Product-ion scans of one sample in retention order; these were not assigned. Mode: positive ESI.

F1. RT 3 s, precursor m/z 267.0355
# s (over 33%)
73.0475; 91.0579; 229.0017
# m (8 to 33%)
227.0226; 252.9834; 265.0198; 267.0348
# w (up to 8%)
59.0319; 61.0111; 75.0267; 93.0371; 114.0738; 192.9835; 209.0113; 210.9906; 211.0272; 219.7492; 223.0267; 225.0424; 236.9907; 240.9479; 247.0128; 248.9890; 250.9683; 251.0041; 252.0170; 252.9528; 253.9534

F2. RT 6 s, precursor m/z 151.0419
# s (over 33%)
75.0444; 77.0237; 81.0702; 91.0577; 93.0545; 95.0862; 100.9360; 109.0655; 109.1011; 123.0808; 124.0747; 151.0420
# m (8 to 33%)
73.0480; 120.0508

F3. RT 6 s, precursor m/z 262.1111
# s (over 33%)
73.0474; 91.0580; 239.0951
# m (8 to 33%)
221.0847
# w (up to 8%)
115.1381; 116.0536; 153.1813

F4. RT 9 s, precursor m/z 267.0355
# s (over 33%)
73.0474; 91.0579; 229.0016
# m (8 to 33%)
227.0226; 252.9833; 265.0198; 267.0350
# w (up to 8%)
59.0319; 61.0112; 75.0267; 93.0368; 114.0735; 192.9830; 209.0123; 210.9911; 211.0272; 219.7578; 223.0276; 225.0422; 240.9473; 247.0127; 248.9867; 250.9695; 251.0043; 251.9761; 252.0138; 253.9555; 265.0509

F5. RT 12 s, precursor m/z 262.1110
# s (over 33%)
73.0475; 91.0579; 239.0949
# m (8 to 33%)
222.7832
# w (up to 8%)
86.0384; 196.1158; 221.0840

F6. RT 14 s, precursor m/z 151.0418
# s (over 33%)
67.0549; 69.0580; 73.0473; 75.0440; 81.0702; 91.0578; 95.0341; 95.0859; 100.9358; 105.0701; 109.1017; 113.8453; 123.0804; 151.0416
# m (8 to 33%)
82.0534

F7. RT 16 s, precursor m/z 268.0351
# s (over 33%)
73.0475; 91.0579; 230.0016; 253.9839
# m (8 to 33%)
71.0057; 74.0472; 74.0512; 92.0577; 228.0235; 229.0012; 252.0053; 266.0208; 268.0365
# w (up to 8%)
61.0112; 66.9986; 92.0630; 114.0743; 211.9931; 212.0273; 224.9575; 225.0411; 226.0436; 227.0224; 247.0125; 248.0137; 249.9890; 251.9718; 252.9787

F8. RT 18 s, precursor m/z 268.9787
# s (over 33%)
268.9780
# w (up to 8%)
140.1542; 172.1670; 188.2354

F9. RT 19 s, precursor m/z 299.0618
# s (over 33%)
299.0616
# m (8 to 33%)
219.7583; 283.0312
# w (up to 8%)
89.8985; 114.8465; 166.9789; 281.0511

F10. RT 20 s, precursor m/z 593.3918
# s (over 33%)
74.0970; 183.1626
# m (8 to 33%)
147.1859; 185.1600
# w (up to 8%)
59.0159; 110.0113; 174.0503; 269.7611; 289.8187; 330.3132

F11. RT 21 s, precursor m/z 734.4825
# s (over 33%)
74.0971; 183.1624; 185.1592
# m (8 to 33%)
303.3393
# w (up to 8%)
98.9890; 129.0891; 147.1854; 184.1656; 225.2538; 291.2607; 294.2268

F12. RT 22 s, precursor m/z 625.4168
# s (over 33%)
74.0971; 185.1591
# m (8 to 33%)
183.1624; 303.3311
# w (up to 8%)
69.0519; 102.1314; 147.1862; 160.8128

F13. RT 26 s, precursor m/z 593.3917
# s (over 33%)
74.0970; 183.1624
# m (8 to 33%)
147.1861; 185.1599; 218.2712

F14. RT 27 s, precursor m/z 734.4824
# s (over 33%)
74.0970; 183.1625; 185.1595
# m (8 to 33%)
147.1850; 303.3130
# w (up to 8%)
122.0496; 178.9580; 303.3468; 555.4680; 720.1183

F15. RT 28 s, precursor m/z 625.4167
# s (over 33%)
74.0971; 185.1593
# m (8 to 33%)
183.1620
# w (up to 8%)
72.9207; 123.9837; 232.1895; 319.1171; 523.4316; 585.9462

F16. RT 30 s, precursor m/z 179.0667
# s (over 33%)
133.0348; 151.0453; 156.0507; 174.0613
# m (8 to 33%)
115.0243; 179.0650
# w (up to 8%)
59.0499; 100.0247; 128.0194; 133.0658; 133.1016; 138.0401; 156.0096; 161.0961; 164.0402; 174.0254

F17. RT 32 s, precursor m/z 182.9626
# s (over 33%)
134.9990; 162.9938
# m (8 to 33%)
98.9782; 116.9886; 144.9833; 153.0095; 172.9782
# w (up to 8%)
68.9828; 86.9931; 104.0195; 105.0037; 126.9728; 132.0510; 154.9675; 158.0153; 160.0458; 160.0639; 160.0818; 164.9978; 176.0253; 178.0745

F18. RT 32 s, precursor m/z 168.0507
# s (over 33%)
158.0663
# m (8 to 33%)
140.0557; 162.9939
# w (up to 8%)
100.0760; 134.9991; 145.0347; 168.0507

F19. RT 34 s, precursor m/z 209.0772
# s (over 33%)
158.0663; 186.0612
# m (8 to 33%)
162.9940; 176.0770; 204.0718
# w (up to 8%)
128.0198; 140.0557; 144.9835; 146.0298; 168.0507; 181.0822; 185.9860; 186.0094; 209.0773

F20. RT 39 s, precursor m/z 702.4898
# s (over 33%)
80.9485
# m (8 to 33%)
82.9455; 198.8623; 292.7847; 294.7823; 352.7400
# w (up to 8%)
96.9223; 98.9195; 138.9067; 140.9038; 164.9212; 196.8654; 222.8797; 232.8307; 234.8269; 252.8372; 254.8260; 256.8210; 258.8180; 290.7881; 292.8194; 296.7802; 348.7453; 350.7439; 354.7409; 408.7039; 410.6994; 412.7006

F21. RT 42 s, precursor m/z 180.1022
# s (over 33%)
82.0144; 100.0248; 118.0353; 180.1020
# w (up to 8%)
60.9601; 64.9109; 66.0661; 101.0255; 105.0694; 121.0886; 123.0411; 134.0603; 141.0510; 156.9653; 157.0175; 161.9390; 174.9761

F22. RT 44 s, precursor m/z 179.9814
# s (over 33%)
82.0144; 100.0248; 118.0352
# m (8 to 33%)
179.9814
# w (up to 8%)
123.0408; 141.0511; 156.9659; 157.0183; 174.9763

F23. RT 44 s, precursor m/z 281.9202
# s (over 33%)
64.0164
# w (up to 8%)
65.0981; 201.9304; 232.8068

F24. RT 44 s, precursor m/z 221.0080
# s (over 33%)
100.0247; 179.9814; 197.9919
# m (8 to 33%)
73.0475; 82.0145; 91.0580; 118.0353
# w (up to 8%)
59.9558; 71.0496; 88.9104; 111.0807; 121.0657; 123.0402; 149.0222; 165.0914; 202.9963; 216.0028; 221.0068

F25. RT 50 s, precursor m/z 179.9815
# s (over 33%)
82.0144; 100.0248; 118.0353
# m (8 to 33%)
179.9814
# w (up to 8%)
58.9988; 121.0888; 123.0406; 141.0510; 156.9650; 162.0911; 174.9756

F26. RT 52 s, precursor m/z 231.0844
# s (over 33%)
231.0835
# m (8 to 33%)
69.0343; 99.0782; 116.0181; 213.0673; 214.1231

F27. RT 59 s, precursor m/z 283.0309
# s (over 33%)
268.9784
# m (8 to 33%)
219.9080; 247.1085; 265.0828; 265.1187; 266.9997
# w (up to 8%)
60.0562; 110.0601; 111.0441; 164.9200; 219.0771; 219.1136; 221.0921; 237.0892; 237.1245; 265.1503; 277.8728

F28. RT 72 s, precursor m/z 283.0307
# s (over 33%)
268.9782
# m (8 to 33%)
265.1166; 266.9990
# w (up to 8%)
98.0608; 110.0608; 165.0543; 178.7938; 182.0456; 209.0929; 219.1134; 221.2580; 237.0882; 237.1230; 247.1077; 265.0822; 269.0096

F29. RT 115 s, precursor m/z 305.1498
# s (over 33%)
259.1441; 305.1534
# m (8 to 33%)
219.0762
# w (up to 8%)
74.0970; 107.0417; 147.0800; 159.0804; 169.1015; 171.1171; 173.0970; 185.0608; 185.0966; 187.0755; 189.0918; 202.0865; 213.0908; 217.0848; 230.1055; 231.1000; 245.0818; 259.0989; 259.1110; 261.1242; 287.1021; 287.1370; 303.3207

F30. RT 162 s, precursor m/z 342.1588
# s (over 33%)
229.0015; 342.1585
# m (8 to 33%)
74.0970; 227.0222; 247.0122; 250.1288; 324.1472
# w (up to 8%)
57.0704; 192.9817; 210.9914; 230.9799; 248.9910; 252.0177; 278.0726; 278.1045; 296.1097; 303.3402; 306.0945; 306.1346; 307.1191; 324.1093

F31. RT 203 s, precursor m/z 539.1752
# s (over 33%)
539.1742
# m (8 to 33%)
74.0970; 218.1323; 218.1567; 419.2255
# w (up to 8%)
59.9071; 303.3180; 367.0689; 374.0279; 436.7211

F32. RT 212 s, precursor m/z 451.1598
# s (over 33%)
74.0969; 393.2090
# m (8 to 33%)
179.0690; 211.0769; 211.1122; 239.1078; 277.1194; 281.1170; 283.1312; 369.1302; 383.9123; 433.1495

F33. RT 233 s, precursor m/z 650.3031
# s (over 33%)
216.9879; 525.2891
# m (8 to 33%)
74.0970; 303.3364
# w (up to 8%)
52.9139; 55.0826; 75.0580; 258.9555; 276.8065; 335.2620

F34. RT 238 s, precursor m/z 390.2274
# s (over 33%)
390.2261
# m (8 to 33%)
74.0971; 220.1333; 346.2377
# w (up to 8%)
51.0675; 81.0700; 85.0653; 93.0700; 97.1016; 107.0860; 109.0653; 125.0960; 153.0910; 174.1271; 202.1225; 326.2084; 328.2272; 330.2052; 372.1467; 372.2177

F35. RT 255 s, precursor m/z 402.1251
# s (over 33%)
74.0971; 268.9787; 285.0099
# m (8 to 33%)
57.0707; 266.9999; 270.9572
# w (up to 8%)
60.0815; 75.1005; 83.0574; 199.0552; 245.1171; 303.0218

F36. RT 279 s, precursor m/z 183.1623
# s (over 33%)
74.0970; 98.9846
# m (8 to 33%)
127.0157; 155.0469
# w (up to 8%)
57.0706; 72.9377; 105.0704; 113.9643; 123.0807; 131.9746; 137.0964; 155.0859; 155.9747; 159.9453; 159.9687; 165.0909; 168.0934

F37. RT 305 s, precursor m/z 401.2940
# s (over 33%)
74.0971
# m (8 to 33%)
183.1619; 204.1747; 205.1785
# w (up to 8%)
57.0704; 58.9988; 69.0707; 86.8820; 93.0704; 95.0866; 126.0920; 131.0852; 147.1853; 173.0964; 203.1066; 291.1375; 303.3286; 337.0461; 355.1537; 383.1888

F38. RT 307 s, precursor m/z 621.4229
# s (over 33%)
74.0970; 183.1622
# m (8 to 33%)
147.1860; 185.1602; 218.0340
# w (up to 8%)
89.8952; 105.8626; 196.8851; 445.6754; 578.2834

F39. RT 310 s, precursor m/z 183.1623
# s (over 33%)
74.0970; 98.9846
# m (8 to 33%)
57.0706; 113.9639; 127.0158
# w (up to 8%)
56.9426; 62.0472; 72.9380; 81.0703; 81.0827; 90.9484; 95.0494; 97.9695; 109.1014; 123.0806; 131.9740; 137.0600; 137.0961; 139.9819; 155.0465; 155.0856; 155.9739; 159.9450; 159.9694; 165.0915; 168.0931

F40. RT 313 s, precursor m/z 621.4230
# s (over 33%)
74.0970; 183.1625
# m (8 to 33%)
147.1864; 185.1595
# w (up to 8%)
55.9755; 57.0706; 116.0327; 303.3315

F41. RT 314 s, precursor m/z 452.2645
# s (over 33%)
74.0970
# m (8 to 33%)
57.0706; 218.1820
# w (up to 8%)
96.0744

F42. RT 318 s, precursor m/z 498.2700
# s (over 33%)
74.0971
# m (8 to 33%)
57.0706
# w (up to 8%)
75.1000; 255.1055; 273.0365; 303.3234

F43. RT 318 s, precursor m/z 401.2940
# s (over 33%)
74.0971
# m (8 to 33%)
183.1624
# w (up to 8%)
57.0706; 75.1004; 81.0270; 94.0530; 115.1019; 131.0856; 133.1011; 149.8899; 171.1166; 173.0959; 223.1465; 303.3111; 327.1601; 355.1539

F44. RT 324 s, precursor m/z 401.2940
# s (over 33%)
74.0971
# m (8 to 33%)
183.1620; 218.2483
# w (up to 8%)
57.0707; 64.9354; 79.8699; 124.9174; 147.1851; 295.1704; 337.1405; 337.1815

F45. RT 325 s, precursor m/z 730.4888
# s (over 33%)
74.0970; 183.1621
# m (8 to 33%)
147.1855; 185.1596
# w (up to 8%)
211.0222; 260.1325; 292.2275; 492.4890; 711.9659

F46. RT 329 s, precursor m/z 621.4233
# s (over 33%)
74.0970; 183.1626
# m (8 to 33%)
147.1860; 185.1598
# w (up to 8%)
303.3238; 311.9751

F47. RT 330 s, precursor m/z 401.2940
# s (over 33%)
74.0970
# m (8 to 33%)
183.1628; 218.1669
# w (up to 8%)
57.0705; 61.9806; 107.0855; 209.1317; 237.1257; 303.3274

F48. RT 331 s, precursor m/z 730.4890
# s (over 33%)
74.0971; 183.1625
# m (8 to 33%)
147.1852; 185.1590; 219.0224
# w (up to 8%)
91.0106; 106.0992; 595.9620

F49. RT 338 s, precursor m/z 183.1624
# s (over 33%)
74.0971
# m (8 to 33%)
57.0706; 98.9847; 113.9640
# w (up to 8%)
56.9431; 67.0551; 72.9379; 81.0704; 85.0655; 93.0703; 95.0860; 105.0341; 107.0865; 109.0660; 109.1015; 123.0807; 123.1177; 125.0958; 127.0158; 131.9742; 137.0963; 139.9824; 141.9595; 155.0857; 155.9748; 159.9457; 159.9692; 168.0943

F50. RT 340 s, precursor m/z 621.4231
# s (over 33%)
74.0970; 183.1625
# m (8 to 33%)
147.1859; 185.1591; 219.2062
# w (up to 8%)
54.9480; 115.9426; 223.8989; 303.3183

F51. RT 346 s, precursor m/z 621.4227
# s (over 33%)
74.0970; 183.1623
# m (8 to 33%)
185.1591
# w (up to 8%)
53.0518; 57.0705; 74.0213; 74.8729; 147.1859; 152.8258; 295.3175; 303.3249; 393.4401

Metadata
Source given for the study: environmental samples
Mass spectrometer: Q Exactive HF
Preparation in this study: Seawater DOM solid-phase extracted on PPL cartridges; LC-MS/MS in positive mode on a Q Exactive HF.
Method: LC-MS/MS positive mode, Q Exactive HF
Setting: incubation experiment E2
Extract: PPL solid-phase extraction
Material: seawater dissolved organic matter
Project: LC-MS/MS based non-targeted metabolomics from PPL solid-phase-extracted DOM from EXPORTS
